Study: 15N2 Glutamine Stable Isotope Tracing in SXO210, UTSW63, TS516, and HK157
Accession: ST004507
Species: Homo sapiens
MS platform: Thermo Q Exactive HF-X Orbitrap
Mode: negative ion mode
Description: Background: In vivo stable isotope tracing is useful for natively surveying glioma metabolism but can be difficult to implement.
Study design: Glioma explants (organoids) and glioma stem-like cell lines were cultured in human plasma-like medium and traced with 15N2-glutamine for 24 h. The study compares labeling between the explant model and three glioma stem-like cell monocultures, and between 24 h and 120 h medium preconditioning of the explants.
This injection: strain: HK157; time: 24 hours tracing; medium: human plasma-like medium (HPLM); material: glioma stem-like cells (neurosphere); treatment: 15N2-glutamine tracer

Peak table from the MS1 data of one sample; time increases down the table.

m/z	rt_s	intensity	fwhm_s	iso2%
160.869	156	5.7e4	12	-
125.900	156	5.6e4	14	-
114.914	156	4.8e4	11	-
80.012	156	3.7e4	9	-
131.071	156	3.6e4	37	-
147.947	158	1.2e5	14	-
218.011	158	1.1e5	123	-
196.900	158	7.5e4	99	-
115.940	158	6.9e4	11	-
185.998	158	6.1e4	5	-
160.868	159	9.4e4	13	-
228.985	159	6.7e4	49	-
168.985	160	2.2e5	25	-
101.079	160	6.3e4	43	-
223.031	160	5.3e4	20	-
115.921	160	3.7e4	8	-
90.010	160	3.5e4	18	-
96.977	161	2.7e5	40	-
96.970	161	1.8e5	99	-
101.042	161	7.1e4	40	-
135.045	161	4.7e4	21	-
142.930	161	4.0e4	39	-
168.050	161	3.8e4	95	-
202.037	162	1.0e5	28	-
391.005	162	5.9e4	20	-
74.962	162	5.7e4	98	-
99.020	162	5.4e4	144	-
121.032	163	4.0e5	9	-
92.928	163	1.8e5	92	-
135.921	163	9.5e4	62	-
160.935	163	4.2e4	62	-
131.035	163	4.1e4	101	-
790.562	163	3.8e4	8	-
72.993	165	6.7e5	52	-
160.015	165	1.7e5	11	-
187.098	165	6.3e4	47	-
238.901	165	4.7e4	53	-
144.975	165	4.2e4	42	-
173.963	166	1.1e5	102	-
94.979	166	7.9e4	9	-
167.058	166	6.5e4	51	-
225.008	166	5.0e4	18	-
173.516	166	4.8e4	16	-
235.038	166	3.7e4	22	-
168.067	167	2.5e5	26	-
115.040	167	2.3e5	126	-
367.053	167	1.9e5	183	-
168.986	167	1.8e5	8	-
244.906	167	6.0e4	55	-
105.920	167	5.5e4	12	-
103.921	167	5.1e4	8	-
94.005	167	4.0e4	34	-
208.065	168	9.3e4	71	-
150.056	168	6.9e4	23	-
163.015	168	6.7e4	14	-
273.077	168	5.9e4	16	-
101.042	168	5.8e4	18	-
105.017	168	5.6e4	92	-
134.926	168	4.7e4	35	-
235.985	168	4.1e4	8	-
219.016	168	3.7e4	19	-
312.172	169	8.2e4	78	-
167.994	169	7.3e4	112	-
190.895	169	6.9e4	7	-
229.042	169	6.6e4	117	-
314.026	169	4.3e4	18	-
367.034	169	4.3e4	27	-
181.035	170	1.0e5	106	-
116.963	170	6.2e4	22	-
129.031	170	6.0e4	55	-
166.016	172	1.1e5	70	-
139.979	172	6.8e4	92	-
130.957	172	6.3e4	49	-
314.928	172	5.0e4	14	-
178.067	172	4.7e4	11	-
141.048	172	4.1e4	68	-
175.026	172	3.8e4	9	-
164.049	172	3.7e4	67	-
214.866	172	3.6e4	22	-
305.216	172	3.5e4	9	-
122.000	173	1.1e5	114	-
94.979	173	7.1e4	14	-
83.025	173	5.9e4	35	-
165.007	173	4.7e4	18	-
125.006	173	4.2e4	27	-
367.047	173	4.1e4	131	-
123.020	173	3.6e4	8	-
230.917	173	3.6e4	22	-
185.075	173	3.5e4	18	-
173.957	174	2.1e5	86	-
160.015	174	2.0e5	8	-
156.998	174	9.6e4	79	-
200.912	174	8.5e4	86	-
101.058	174	7.4e4	46	-
180.025	174	5.3e4	19	-
164.978	174	4.5e4	18	-
224.013	174	3.9e4	67	-
187.999	174	3.7e4	18	-
134.973	175	3.2e5	138	-
232.925	175	2.6e5	60	-
